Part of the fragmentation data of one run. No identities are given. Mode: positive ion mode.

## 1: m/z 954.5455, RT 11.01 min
# Very strong, over 50%
184.074
# Strong, 15 to 50%
896.493
# Medium, 4 to 15%
86.097, 125.000, 185.077, 897.494
# Weak, up to 4%
895.499

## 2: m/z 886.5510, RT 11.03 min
# Very strong, over 50%
184.074
# Strong, 15 to 50%
86.097
# Medium, 4 to 15%
125.000, 185.077, 198.089, 886.552
# Weak, up to 4%
828.509

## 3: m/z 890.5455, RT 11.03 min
# Very strong, over 50%
184.074
# Strong, 15 to 50%
86.097
# Medium, 4 to 15%
125.000, 185.077, 890.545
# Weak, up to 4%
198.089

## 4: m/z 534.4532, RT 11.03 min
# Very strong, over 50%
88.113
# Medium, 4 to 15%
59.061, 534.459
# Weak, up to 4%
89.116, 91.930

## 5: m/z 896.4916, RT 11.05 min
# Very strong, over 50%
184.074
# Strong, 15 to 50%
86.097
# Medium, 4 to 15%
125.000, 185.077, 896.494

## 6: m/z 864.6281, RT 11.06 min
# Very strong, over 50%
184.074
# Strong, 15 to 50%
86.097
# Medium, 4 to 15%
91.931, 125.000, 185.077, 806.568
# Weak, up to 4%
60.081, 807.568

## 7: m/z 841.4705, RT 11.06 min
# Very strong, over 50%
184.074
# Strong, 15 to 50%
86.097
# Medium, 4 to 15%
60.081, 91.931, 125.000, 185.076, 198.089, 731.542
# Weak, up to 4%
81.071

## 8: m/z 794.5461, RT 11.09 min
# Very strong, over 50%
184.074
# Strong, 15 to 50%
86.097, 794.547
# Medium, 4 to 15%
60.082, 125.000, 185.077

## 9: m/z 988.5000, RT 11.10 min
# Very strong, over 50%
184.074
# Strong, 15 to 50%
86.097, 988.495
# Medium, 4 to 15%
125.000, 185.077
# Weak, up to 4%
71.074

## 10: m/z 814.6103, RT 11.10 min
# Very strong, over 50%
184.074
# Strong, 15 to 50%
86.097
# Medium, 4 to 15%
125.000, 185.077, 756.555
# Weak, up to 4%
59.061, 60.082, 132.905, 757.560

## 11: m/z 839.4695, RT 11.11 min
# Very strong, over 50%
184.074
# Strong, 15 to 50%
86.097
# Medium, 4 to 15%
125.000, 185.077, 780.555
# Weak, up to 4%
60.081, 91.933, 731.543, 781.553, 803.487

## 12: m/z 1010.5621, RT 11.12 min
# Very strong, over 50%
184.074
# Strong, 15 to 50%
86.097
# Medium, 4 to 15%
125.000, 185.077, 1010.573
# Weak, up to 4%
198.089, 973.592, 974.591

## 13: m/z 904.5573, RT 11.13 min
# Very strong, over 50%
184.074
# Strong, 15 to 50%
86.097
# Medium, 4 to 15%
125.000, 185.077, 904.564
# Weak, up to 4%
91.928

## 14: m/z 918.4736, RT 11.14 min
# Very strong, over 50%
184.074
# Strong, 15 to 50%
86.097
# Medium, 4 to 15%
125.000, 146.982, 625.481, 626.484
# Weak, up to 4%
71.074, 91.930, 185.077, 198.089, 859.397

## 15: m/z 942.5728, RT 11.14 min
# Very strong, over 50%
184.074
# Strong, 15 to 50%
86.097
# Medium, 4 to 15%
125.000, 942.580
# Weak, up to 4%
185.077

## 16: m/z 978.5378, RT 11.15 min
# Very strong, over 50%
184.074
# Strong, 15 to 50%
86.097
# Medium, 4 to 15%
125.000, 185.078, 920.579, 978.546
# Weak, up to 4%
91.931, 98.985, 198.089, 942.560

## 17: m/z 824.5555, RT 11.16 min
# Very strong, over 50%
184.074
# Strong, 15 to 50%
86.097
# Medium, 4 to 15%
125.000, 824.557
# Weak, up to 4%
60.082, 185.077

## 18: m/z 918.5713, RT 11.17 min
# Very strong, over 50%
184.074
# Strong, 15 to 50%
86.097
# Medium, 4 to 15%
125.000, 146.982, 625.481, 918.576
# Weak, up to 4%
71.074, 185.077, 198.089, 626.482, 859.400

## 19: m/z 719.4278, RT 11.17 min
# Very strong, over 50%
184.074, 719.426
# Strong, 15 to 50%
86.097
# Medium, 4 to 15%
125.000
# Weak, up to 4%
59.061, 60.082, 79.937

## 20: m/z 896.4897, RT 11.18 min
# Very strong, over 50%
184.074
# Strong, 15 to 50%
86.097
# Medium, 4 to 15%
125.000, 185.077, 896.493

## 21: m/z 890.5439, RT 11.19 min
# Very strong, over 50%
184.074
# Strong, 15 to 50%
86.097
# Medium, 4 to 15%
125.000, 185.077, 890.543
# Weak, up to 4%
91.932, 198.089

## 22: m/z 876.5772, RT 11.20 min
# Very strong, over 50%
184.074
# Strong, 15 to 50%
86.097
# Medium, 4 to 15%
125.000, 185.077

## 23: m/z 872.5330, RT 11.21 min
# Very strong, over 50%
184.074
# Strong, 15 to 50%
86.097
# Medium, 4 to 15%
125.000, 146.982, 185.077, 872.535
# Weak, up to 4%
91.929, 653.516

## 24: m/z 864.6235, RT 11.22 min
# Very strong, over 50%
184.074
# Strong, 15 to 50%
86.097
# Medium, 4 to 15%
125.000, 806.571, 807.572
# Weak, up to 4%
60.082, 91.931, 185.077

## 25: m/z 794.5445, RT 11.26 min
# Very strong, over 50%
184.074
# Strong, 15 to 50%
86.097, 794.548
# Medium, 4 to 15%
60.082, 125.000, 198.089
# Weak, up to 4%
139.016, 185.077

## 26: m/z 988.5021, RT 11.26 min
# Very strong, over 50%
184.073
# Strong, 15 to 50%
86.097
# Medium, 4 to 15%
125.000, 185.077, 988.496

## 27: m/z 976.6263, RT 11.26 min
# Very strong, over 50%
184.074
# Strong, 15 to 50%
86.097, 918.577
# Medium, 4 to 15%
91.932, 125.000, 198.090, 919.587
# Weak, up to 4%
71.074, 185.077, 940.550

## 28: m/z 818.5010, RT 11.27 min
# Very strong, over 50%
184.074
# Strong, 15 to 50%
86.097, 818.501
# Medium, 4 to 15%
91.930, 125.000, 162.956, 185.077, 759.431
# Weak, up to 4%
59.061, 73.029

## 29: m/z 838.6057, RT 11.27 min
# Very strong, over 50%
184.074
# Strong, 15 to 50%
86.097
# Medium, 4 to 15%
125.000, 780.554, 781.559
# Weak, up to 4%
60.082, 185.077

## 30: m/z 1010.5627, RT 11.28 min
# Very strong, over 50%
184.074
# Strong, 15 to 50%
86.097
# Medium, 4 to 15%
125.000, 185.077
# Weak, up to 4%
98.985, 198.089, 973.591, 974.583

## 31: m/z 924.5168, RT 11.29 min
# Very strong, over 50%
184.074
# Strong, 15 to 50%
86.097
# Medium, 4 to 15%
125.000, 185.077, 924.525
# Weak, up to 4%
91.929

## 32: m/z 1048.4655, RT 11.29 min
# Very strong, over 50%
184.074
# Strong, 15 to 50%
86.097, 1048.475
# Medium, 4 to 15%
125.000, 198.089
# Weak, up to 4%
98.984, 185.077

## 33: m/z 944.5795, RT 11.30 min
# Very strong, over 50%
184.074
# Strong, 15 to 50%
86.097
# Medium, 4 to 15%
125.000, 185.077, 944.586
# Weak, up to 4%
91.929, 876.585, 908.617

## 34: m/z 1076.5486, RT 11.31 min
# Very strong, over 50%
184.074
# Strong, 15 to 50%
86.097, 1076.553
# Medium, 4 to 15%
125.000, 185.077
# Weak, up to 4%
91.930, 98.985, 104.107

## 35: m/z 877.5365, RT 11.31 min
# Very strong, over 50%
184.074
# Strong, 15 to 50%
86.097
# Medium, 4 to 15%
125.000, 185.077
# Weak, up to 4%
91.931, 104.107

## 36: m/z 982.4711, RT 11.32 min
# Very strong, over 50%
184.074
# Strong, 15 to 50%
86.097
# Medium, 4 to 15%
125.000, 185.077
# Weak, up to 4%
104.107, 198.089, 924.502, 946.506

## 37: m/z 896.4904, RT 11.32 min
# Very strong, over 50%
184.073
# Strong, 15 to 50%
86.097
# Medium, 4 to 15%
125.000, 185.077, 896.494

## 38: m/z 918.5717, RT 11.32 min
# Very strong, over 50%
184.074
# Strong, 15 to 50%
86.097
# Medium, 4 to 15%
125.000
# Weak, up to 4%
185.077, 198.089

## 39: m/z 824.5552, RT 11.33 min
# Very strong, over 50%
184.074
# Strong, 15 to 50%
86.097
# Medium, 4 to 15%
125.000, 824.558
# Weak, up to 4%
60.082, 185.077

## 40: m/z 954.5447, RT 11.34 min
# Very strong, over 50%
184.074
# Strong, 15 to 50%
86.097, 896.494
# Medium, 4 to 15%
91.932, 125.000, 185.078, 897.497
# Weak, up to 4%
895.492

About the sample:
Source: Homo sapiens
Instrument: Q-Exactive
Study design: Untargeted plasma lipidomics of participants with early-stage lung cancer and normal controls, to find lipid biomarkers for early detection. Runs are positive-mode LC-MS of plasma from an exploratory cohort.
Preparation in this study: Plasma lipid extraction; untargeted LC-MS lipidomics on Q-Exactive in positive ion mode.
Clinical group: early-stage lung cancer
Method: positive mode LC-MS, Q-Exactive
Material: plasma
Dataset: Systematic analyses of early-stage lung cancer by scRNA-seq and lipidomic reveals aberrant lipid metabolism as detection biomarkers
